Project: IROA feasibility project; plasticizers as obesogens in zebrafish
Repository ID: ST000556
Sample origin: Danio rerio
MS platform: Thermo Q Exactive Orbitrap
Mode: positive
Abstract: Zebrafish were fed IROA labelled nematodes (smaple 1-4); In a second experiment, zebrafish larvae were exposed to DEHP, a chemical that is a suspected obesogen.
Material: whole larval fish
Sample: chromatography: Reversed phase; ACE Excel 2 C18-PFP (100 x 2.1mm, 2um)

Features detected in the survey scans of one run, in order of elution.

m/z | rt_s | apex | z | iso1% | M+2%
124.076 | 59 | 7.2e4 | - | - | -
120.065 | 60 | 7.3e4 | - | - | -
83.022 | 60 | 2.2e5 | - | - | -
166.084 | 60 | 1.3e5 | - | - | -
324.059 | 60 | 1.2e5 | 1 | 10 | -
249.108 | 60 | 9.4e4 | - | - | -
185.030 | 60 | 6.2e4 | - | - | -
176.972 | 61 | 1.6e5 | - | - | -
175.107 | 61 | 1.5e5 | 1 | 8 | -
162.008 | 61 | 9.8e4 | - | - | -
177.039 | 61 | 4.8e4 | - | - | -
126.027 | 61 | 4.9e4 | - | - | -
172.618 | 61 | 4.8e4 | - | - | -
120.077 | 62 | 5.9e4 | - | - | -
127.989 | 62 | 4.9e4 | - | - | -
147.112 | 62 | 1.7e5 | - | - | -
129.102 | 62 | 1.7e5 | - | - | -
137.023 | 62 | 1.1e5 | - | - | -
117.102 | 62 | 1.1e5 | - | - | -
121.072 | 62 | 7.1e4 | - | - | -
190.986 | 62 | 3.6e5 | 1 | 5 | -
229.974 | 62 | 2.8e5 | 1 | 8 | 6
218.981 | 62 | 2.3e5 | 1 | 6 | -
208.996 | 62 | 1.6e5 | - | - | -
152.055 | 62 | 1.6e5 | - | - | -
140.005 | 62 | 1.2e5 | - | - | -
306.997 | 62 | 1.2e5 | - | - | -
178.993 | 62 | 7.7e4 | - | - | -
126.017 | 62 | 7.5e4 | - | - | -
210.079 | 62 | 6.9e4 | - | - | -
114.007 | 62 | 6.6e4 | - | - | -
189.123 | 62 | 6.2e4 | - | - | -
131.000 | 62 | 4.8e4 | - | - | -
172.976 | 63 | 1.7e5 | - | - | -
135.029 | 63 | 1.4e5 | - | - | -
107.505 | 63 | 8.4e4 | - | - | -
117.012 | 63 | 6.5e4 | - | - | -
232.012 | 63 | 5.7e4 | - | - | -
105.002 | 63 | 5.3e4 | - | - | -
214.002 | 63 | 1.4e5 | - | - | -
148.060 | 63 | 1.8e5 | - | - | -
216.073 | 64 | 2.2e5 | - | - | -
295.095 | 64 | 1.2e5 | 1 | 13 | -
175.071 | 64 | 1.2e5 | - | - | -
106.050 | 64 | 5.5e4 | - | - | -
189.023 | 64 | 2.5e5 | - | - | -
180.076 | 64 | 1.4e5 | - | - | -
111.039 | 64 | 1.3e5 | - | - | -
152.082 | 64 | 1.2e5 | - | - | -
108.536 | 64 | 7.0e4 | - | - | -
110.071 | 64 | 3.5e5 | 1 | 5 | -
173.164 | 64 | 1.9e5 | 1 | 8 | -
156.077 | 64 | 1.6e5 | - | - | -
236.043 | 64 | 6.7e4 | - | - | -
138.599 | 64 | 5.2e4 | - | - | -
150.512 | 64 | 8.3e4 | - | - | -
162.533 | 64 | 4.8e4 | - | - | -
233.050 | 65 | 2.0e5 | 2 | 15 | -
304.994 | 65 | 1.7e5 | 1 | 19 | -
159.517 | 65 | 1.1e5 | - | - | -
140.023 | 65 | 1.1e5 | - | - | -
232.031 | 65 | 9.5e4 | - | - | -
173.044 | 65 | 6.6e4 | - | - | -
113.060 | 65 | 5.4e4 | - | - | -
155.050 | 65 | 4.7e4 | - | - | -
142.525 | 65 | 3.9e5 | - | - | -
141.054 | 65 | 3.6e5 | 1 | 7 | -
126.066 | 65 | 2.5e5 | 1 | 4 | -
169.049 | 65 | 2.4e5 | - | - | -
326.074 | 65 | 1.7e5 | 2 | 24 | -
222.096 | 65 | 1.0e5 | - | - | -
153.528 | 65 | 7.0e4 | - | - | -
244.557 | 65 | 6.9e4 | 2 | 17 | -
185.065 | 65 | 6.8e4 | - | - | -
143.542 | 65 | 6.0e4 | - | - | -
155.034 | 65 | 5.6e4 | - | - | -
289.023 | 65 | 3.3e5 | - | - | -
171.025 | 65 | 2.1e5 | 2 | 15 | -
136.526 | 65 | 1.1e5 | - | - | -
303.986 | 65 | 7.0e4 | - | - | -
250.129 | 65 | 6.8e4 | - | - | -
149.028 | 65 | 5.8e4 | - | - | -
431.115 | 65 | 1.4e5 | 1 | 15 | -
131.017 | 65 | 9.5e4 | - | - | -
84.064 | 65 | 6.5e4 | - | - | -
152.547 | 65 | 5.7e4 | - | - | -
145.097 | 65 | 5.6e4 | - | - | -
194.613 | 65 | 5.3e4 | - | - | -
204.063 | 65 | 5.1e4 | - | - | -
322.149 | 66 | 7.3e4 | - | - | -
243.027 | 66 | 9.6e4 | - | - | -
328.207 | 66 | 7.7e4 | - | - | -
119.084 | 66 | 2.3e5 | - | - | -
202.039 | 66 | 6.8e4 | - | - | -
134.117 | 66 | 6.2e4 | - | - | -
245.112 | 66 | 1.9e5 | 1 | 15 | -
285.084 | 66 | 1.7e5 | 1 | 11 | -
154.059 | 66 | 5.0e4 | - | - | -
159.076 | 67 | 1.6e5 | - | - | -
196.100 | 67 | 1.0e5 | - | - | -
187.071 | 67 | 7.5e4 | - | - | -
255.096 | 68 | 3.8e5 | 1 | 13 | -
74.097 | 68 | 2.5e5 | 1 | 6 | -
123.055 | 68 | 1.2e5 | - | - | -
434.118 | 68 | 5.8e4 | - | - | -
138.059 | 68 | 4.6e4 | - | - | -
266.073 | 68 | 7.4e4 | 2 | 34 | -
139.054 | 68 | 1.8e5 | - | - | -
178.946 | 68 | 8.3e4 | - | - | -
88.506 | 68 | 6.3e4 | - | - | -
162.973 | 69 | 2.6e5 | - | - | -
124.079 | 69 | 2.1e5 | - | - | -
131.034 | 69 | 2.0e5 | - | - | -
116.005 | 69 | 1.8e5 | - | - | -
146.520 | 69 | 1.8e5 | - | - | -
176.128 | 69 | 1.4e5 | - | - | -
199.021 | 69 | 1.2e5 | - | - | -
127.513 | 69 | 1.1e5 | - | - | -
194.066 | 69 | 1.1e5 | - | - | -
240.987 | 69 | 9.4e4 | - | - | -
100.014 | 69 | 8.9e4 | - | - | -
137.515 | 69 | 7.5e4 | - | - | -
137.001 | 69 | 7.3e4 | - | - | -
107.000 | 69 | 6.1e4 | - | - | -
102.003 | 69 | 5.5e4 | - | - | -
149.045 | 69 | 5.4e4 | - | - | -
325.043 | 69 | 4.6e4 | - | - | -
219.972 | 69 | 4.6e4 | - | - | -
129.102 | 69 | 2.8e5 | 1 | 6 | -
80.021 | 69 | 2.2e5 | - | - | -
149.023 | 69 | 1.6e5 | - | - | -
158.029 | 69 | 9.3e4 | - | - | -
180.983 | 69 | 9.1e4 | - | - | -
130.590 | 69 | 7.2e4 | - | - | -
106.517 | 69 | 6.5e4 | - | - | -
116.977 | 69 | 6.0e4 | - | - | -
151.084 | 69 | 5.0e4 | - | - | -
92.522 | 69 | 1.7e5 | - | - | -
203.150 | 69 | 5.0e4 | - | - | -
113.022 | 69 | 5.0e4 | - | - | -
194.613 | 69 | 4.9e4 | - | - | -
121.096 | 69 | 1.1e5 | - | - | -
145.097 | 69 | 9.8e4 | - | - | -
176.103 | 69 | 8.0e4 | - | - | -
128.070 | 69 | 6.3e4 | - | - | -
123.103 | 69 | 6.2e4 | - | - | -
244.129 | 70 | 2.0e5 | - | - | -
205.118 | 70 | 1.7e5 | 1 | 11 | -
118.122 | 70 | 1.2e5 | - | - | -
236.110 | 70 | 1.1e5 | 1 | 17 | -
132.102 | 70 | 9.7e4 | - | - | -
268.112 | 70 | 7.0e4 | - | - | -
162.017 | 70 | 6.9e4 | - | - | -
260.172 | 70 | 6.7e4 | - | - | -
173.092 | 70 | 6.4e4 | - | - | -
187.107 | 70 | 2.2e5 | 1 | 8 | -
190.964 | 70 | 1.4e5 | - | - | -
148.096 | 70 | 1.2e5 | - | - | -
201.620 | 70 | 7.6e4 | - | - | -
130.602 | 70 | 5.2e4 | - | - | -
122.014 | 70 | 5.1e4 | - | - | -
159.113 | 70 | 2.0e5 | 1 | 10 | -
260.072 | 71 | 6.4e4 | 2 | 29 | -
97.991 | 71 | 5.9e4 | - | - | -
203.114 | 71 | 1.0e5 | - | - | -
130.526 | 71 | 4.0e5 | - | - | -
170.012 | 71 | 3.9e5 | 1 | 6 | -
94.515 | 71 | 2.6e5 | - | - | -
165.007 | 71 | 1.6e5 | - | - | -
115.530 | 71 | 1.5e5 | - | - | -
219.018 | 71 | 1.2e5 | - | - | -
176.029 | 71 | 8.5e4 | - | - | -
201.006 | 71 | 7.2e4 | - | - | -
139.531 | 71 | 6.8e4 | - | - | -
205.029 | 71 | 5.2e4 | - | - | -
233.982 | 71 | 5.1e4 | - | - | -
131.081 | 71 | 4.8e4 | - | - | -
140.987 | 71 | 4.6e4 | - | - | -
152.002 | 71 | 2.5e5 | 1 | 7 | -
135.003 | 71 | 2.2e5 | - | - | -
128.986 | 71 | 2.1e5 | - | - | -
146.996 | 71 | 2.0e5 | - | - | -
98.512 | 71 | 1.7e5 | - | - | -
155.028 | 71 | 1.6e5 | 2 | 11 | -
110.975 | 71 | 1.5e5 | - | - | -
265.023 | 71 | 1.4e5 | 1 | 8 | -
237.028 | 71 | 1.1e5 | - | - | -
216.017 | 71 | 1.1e5 | - | - | -
170.977 | 71 | 1.0e5 | - | - | -
110.012 | 71 | 9.8e4 | - | - | -
185.985 | 71 | 9.7e4 | - | - | -
188.987 | 71 | 9.1e4 | - | - | -
119.519 | 71 | 7.7e4 | - | - | -
128.950 | 71 | 7.2e4 | - | - | -
126.536 | 71 | 6.7e4 | - | - | -
92.026 | 71 | 6.3e4 | - | - | -
230.981 | 71 | 6.2e4 | - | - | -
85.510 | 71 | 5.1e4 | - | - | -
177.024 | 71 | 5.1e4 | - | - | -
132.025 | 71 | 4.8e4 | - | - | -
